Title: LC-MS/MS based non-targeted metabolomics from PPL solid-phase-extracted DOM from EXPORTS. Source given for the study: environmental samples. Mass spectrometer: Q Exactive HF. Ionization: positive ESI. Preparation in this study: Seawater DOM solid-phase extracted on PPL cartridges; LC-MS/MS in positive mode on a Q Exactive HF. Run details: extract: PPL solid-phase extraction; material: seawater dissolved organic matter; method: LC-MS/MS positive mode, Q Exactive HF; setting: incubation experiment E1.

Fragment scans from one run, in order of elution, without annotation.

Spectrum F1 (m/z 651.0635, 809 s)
311.1267:100 379.1151:25 90.9772:23 142.9384:18 158.9647:8 74.0969:7 129.9875:5 226.9531:4 418.9536:4 149.9521:3

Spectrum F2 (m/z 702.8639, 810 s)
226.9518:100 90.9773:81 158.9643:73 217.7867:29 74.0970:19 129.9878:14 303.3307:9 497.2094:6 431.1550:6 506.7932:5 193.8849:5 208.0250:5

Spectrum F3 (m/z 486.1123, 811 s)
311.1263:100 142.9384:35 129.9882:22 62.9823:16 303.3328:8 90.9771:5 129.9975:4

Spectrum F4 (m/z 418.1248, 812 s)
311.1265:100 142.9387:61 217.7732:31 129.9880:17 62.9825:17 303.3143:7 376.0410:5 84.1081:5 285.2314:5

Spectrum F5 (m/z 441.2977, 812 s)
441.2969:100 129.9878:74 62.9825:20 373.1604:12 315.1573:8 90.9770:7 80.9484:7 84.0984:6

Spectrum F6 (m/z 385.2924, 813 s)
385.2933:100 216.9671:37 303.3322:11 142.9386:7 222.2685:5 207.8192:5 168.1942:5 156.0836:4

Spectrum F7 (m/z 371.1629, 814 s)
371.1627:100 82.9455:14 311.1266:13 142.9387:8 303.3201:3 80.9487:3 313.1250:2

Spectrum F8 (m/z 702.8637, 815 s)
226.9518:100 90.9772:93 158.9642:80 217.7901:29 129.9880:12 303.3278:11 74.0972:9 217.7713:8 265.9643:7 573.7427:5 300.9938:5 80.9485:5 140.1081:5 561.4481:5

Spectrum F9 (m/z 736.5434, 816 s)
74.0970:100 303.3294:16 57.0706:12 495.2660:9 439.2063:7 311.1260:6 284.0208:6 87.9756:5 147.1859:5

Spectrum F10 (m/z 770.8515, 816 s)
226.9519:100 90.9773:66 158.9642:54 129.9879:18 156.1745:13 265.9627:13 362.9250:12 371.1625:10 326.1176:7 523.9964:7 134.1399:7 216.9470:6 450.3901:5

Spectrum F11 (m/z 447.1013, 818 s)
311.1263:100 142.9386:37 90.9773:10 352.1514:5 106.9507:3 311.1586:2 216.0578:2

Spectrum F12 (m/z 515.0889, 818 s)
311.1265:100 216.9716:28 142.9384:22 90.9773:13 303.3419:7 379.1092:6 303.3090:5 85.0451:4

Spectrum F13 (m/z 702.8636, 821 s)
226.9515:100 90.9771:71 158.9642:53 129.9877:15 371.1606:6 362.9275:4 228.0790:4 423.7798:3 500.1844:3 372.2040:3

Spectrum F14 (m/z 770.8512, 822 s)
226.9514:100 90.9773:64 158.9641:58 303.3308:17 156.1750:16 129.9875:14 362.9273:11 134.0962:8 80.9482:7 265.9588:6 220.8041:5 547.5280:5 342.2283:5 159.8880:5

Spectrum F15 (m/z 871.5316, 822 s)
707.6419:100 709.6552:14 303.3277:13 74.0970:5 532.9810:5 90.9767:4 279.9133:4 63.0089:3

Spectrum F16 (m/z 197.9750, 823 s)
62.9824:100 129.9878:73 142.1592:38 85.9980:13 90.9769:10 130.8620:6 53.9558:6 176.1900:4

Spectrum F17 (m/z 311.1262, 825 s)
142.9387:100 311.1263:51 303.3309:6 184.8886:5

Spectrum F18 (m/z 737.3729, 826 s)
737.3732:100 74.0971:23 617.4243:22 216.9226:20 303.3225:5 81.9283:4 142.9381:3 57.0706:3

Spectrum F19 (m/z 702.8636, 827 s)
226.9517:100 90.9771:65 158.9643:59 129.9879:15 371.1604:9 265.9630:5 304.9744:4 255.9308:4 80.9484:3 236.9906:3 181.9269:3 294.9021:3 355.1501:3

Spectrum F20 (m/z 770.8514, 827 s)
226.9512:100 90.9772:60 158.9641:54 129.9875:13 303.3300:9 362.9266:8 156.1750:7 80.9486:6 265.9633:6 129.8657:5 355.1517:5 507.6905:5 523.7831:5 296.7766:4

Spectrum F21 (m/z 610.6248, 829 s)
282.2791:100 281.2958:25 299.3053:23 74.0968:16 303.3183:8 537.5336:8 239.2088:5 212.1241:5

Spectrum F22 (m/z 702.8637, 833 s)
226.9515:100 90.9772:67 158.9643:63 129.9879:13 223.7630:8 362.9274:6 371.1632:5 216.9219:4 265.9624:4 544.1210:4 62.9826:3

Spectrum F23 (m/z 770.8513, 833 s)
226.9518:100 158.9643:67 90.9772:58 129.9876:14 362.9261:11 265.9619:8 303.3146:7 371.1609:7 80.9485:5 189.0194:5 255.9323:5 477.0601:4 494.7664:4 450.9756:4

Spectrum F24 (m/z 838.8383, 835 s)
226.9518:100 90.9772:58 158.9641:51 362.9258:21 129.9876:14 265.9632:12 294.9404:7 420.0930:6 160.0340:6 202.2502:6 120.0286:6 111.9966:5 241.1267:5

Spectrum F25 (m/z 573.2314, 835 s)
573.2313:100 270.9863:15 303.3365:10 111.0511:4 212.7589:4

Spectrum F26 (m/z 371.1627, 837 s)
371.1629:100 90.9773:24 124.0870:23 98.9194:21 218.7892:10 125.0905:8 106.9513:4 356.2266:3 80.9484:3 158.9653:2 303.3269:2 82.9450:2 181.9139:2

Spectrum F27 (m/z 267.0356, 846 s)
73.0475:100 91.0580:78 229.0017:28 252.9842:22 267.0351:20 265.0203:16 251.0049:9 227.0224:9 211.0270:8 225.0422:6 114.0736:5 98.9564:5 69.0708:5 195.8711:4

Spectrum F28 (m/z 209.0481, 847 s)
125.0825:100 111.0670:57 209.0464:30 112.0513:13 117.1453:12

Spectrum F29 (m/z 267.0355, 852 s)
91.0579:100 73.0474:100 229.0016:41 252.9836:29 267.0356:24 265.0196:22 227.0226:12 251.0046:9 225.0422:8 247.0129:6 211.0275:6 114.0741:5 248.9897:5 75.0267:3

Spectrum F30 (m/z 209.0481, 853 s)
125.0823:100 209.0474:40 111.0663:24 167.0922:12 112.0509:11

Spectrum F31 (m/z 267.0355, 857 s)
73.0474:100 91.0579:88 229.0017:36 252.9835:28 267.0355:24 265.0197:20 227.0222:11 251.0047:8 114.0737:6 211.0273:6 247.0121:4 225.0426:4 75.0267:4 250.9713:3

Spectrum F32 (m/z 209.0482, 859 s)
125.0821:100 209.0474:53 167.0926:24 111.0670:22 134.9711:13

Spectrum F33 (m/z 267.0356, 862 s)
73.0474:100 91.0579:92 229.0017:36 252.9831:26 265.0193:25 267.0355:23 227.0228:13 225.0430:7 251.0049:7 247.0127:6 211.0275:5 114.0737:5 248.9898:3 192.9816:3

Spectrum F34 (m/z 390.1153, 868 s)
283.0307:100 285.0462:59 269.0146:7 301.0420:6 73.0474:5 303.3290:5 267.0010:4 285.0111:4 74.0765:3 55.0192:3

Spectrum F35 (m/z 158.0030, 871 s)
125.0027:100 106.9923:41 97.0081:32 78.9976:16 148.0188:5 63.0028:4 72.0815:4 130.0081:3 116.0708:3 113.0601:3 100.0758:3 74.0606:2 120.0235:2

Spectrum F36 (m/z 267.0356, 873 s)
73.0474:100 91.0579:92 229.0017:39 252.9836:29 265.0200:23 267.0356:22 227.0217:11 251.0043:8 247.0129:7 211.0274:5 225.0428:4 114.0737:4 248.9898:3 250.9720:3

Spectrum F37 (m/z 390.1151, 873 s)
283.0304:100 285.0455:59 301.0407:13 353.8705:6 266.9962:6 269.0163:5

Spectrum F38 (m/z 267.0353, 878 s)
73.0474:100 91.0579:87 229.0015:35 252.9832:24 267.0354:22 265.0198:21 227.0224:15 251.0054:7 225.0427:7 247.0123:6 248.9898:5 211.0273:5 114.0738:4 61.0112:4

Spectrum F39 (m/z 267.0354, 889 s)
73.0474:100 91.0578:84 229.0015:34 252.9833:25 265.0198:22 267.0350:19 227.0222:10 251.0032:7 211.0272:7 225.0430:6 247.0126:4 248.9891:4 114.0733:3 250.9669:3

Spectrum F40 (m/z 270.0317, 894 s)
73.0478:100 91.0577:64 74.0468:59 79.9336:48 72.9400:38

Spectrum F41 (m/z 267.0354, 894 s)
73.0474:100 91.0579:91 229.0016:35 252.9832:26 267.0348:22 265.0193:21 227.0222:11 251.0035:8 211.0268:6 247.0128:6 225.0436:6 248.9880:4 114.0740:4 240.9460:3

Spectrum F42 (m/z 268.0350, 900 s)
73.0474:100 91.0579:92 230.0013:39 253.9844:31 268.0362:30 266.0202:27 74.0471:25 92.0576:22 229.0008:17 74.0512:14 71.0057:14 228.0227:10 252.0047:7 92.0626:7

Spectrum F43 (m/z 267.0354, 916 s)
73.0475:100 91.0579:83 229.0017:32 252.9834:25 265.0197:20 267.0354:17 227.0225:10 251.0051:8 225.0424:7 211.0269:5 247.0128:5 114.0736:4 248.9892:4 61.0112:3

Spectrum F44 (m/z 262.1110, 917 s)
239.0953:100 91.0581:50 73.0474:43 221.0842:9 102.9347:7 70.9698:6

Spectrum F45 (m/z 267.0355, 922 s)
73.0475:100 91.0579:83 229.0018:32 252.9834:25 265.0199:22 267.0350:20 227.0226:11 251.0044:9 211.0270:6 247.0131:6 225.0424:5 248.9904:4 114.0735:3 75.0267:3

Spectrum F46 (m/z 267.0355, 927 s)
73.0474:100 91.0578:87 229.0015:32 252.9834:25 267.0348:21 265.0194:21 227.0222:10 251.0042:8 211.0271:6 225.0424:5 247.0120:5 114.0738:4 248.9893:4 240.9463:3

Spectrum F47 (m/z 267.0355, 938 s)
73.0474:100 91.0579:88 229.0016:38 252.9834:25 267.0351:21 265.0198:19 227.0224:10 251.0051:8 247.0130:7 211.0278:6 225.0428:6 248.9889:5 114.0737:3 192.9832:3

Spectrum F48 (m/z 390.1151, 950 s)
283.0305:100 285.0463:68 301.0391:10 285.0141:9 266.9980:6 146.0620:5 73.0471:5 134.0419:5 74.9949:4

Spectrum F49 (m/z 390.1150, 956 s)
283.0300:100 285.0458:53 301.0407:10 285.0134:8 266.9987:6 269.0134:5 73.0473:5 77.8722:4

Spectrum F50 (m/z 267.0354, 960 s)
73.0474:100 91.0578:91 229.0015:38 252.9833:28 265.0198:25 267.0352:21 227.0224:11 251.0046:8 225.0429:7 247.0120:6 211.0273:6 114.0736:5 248.9889:4 240.9472:3
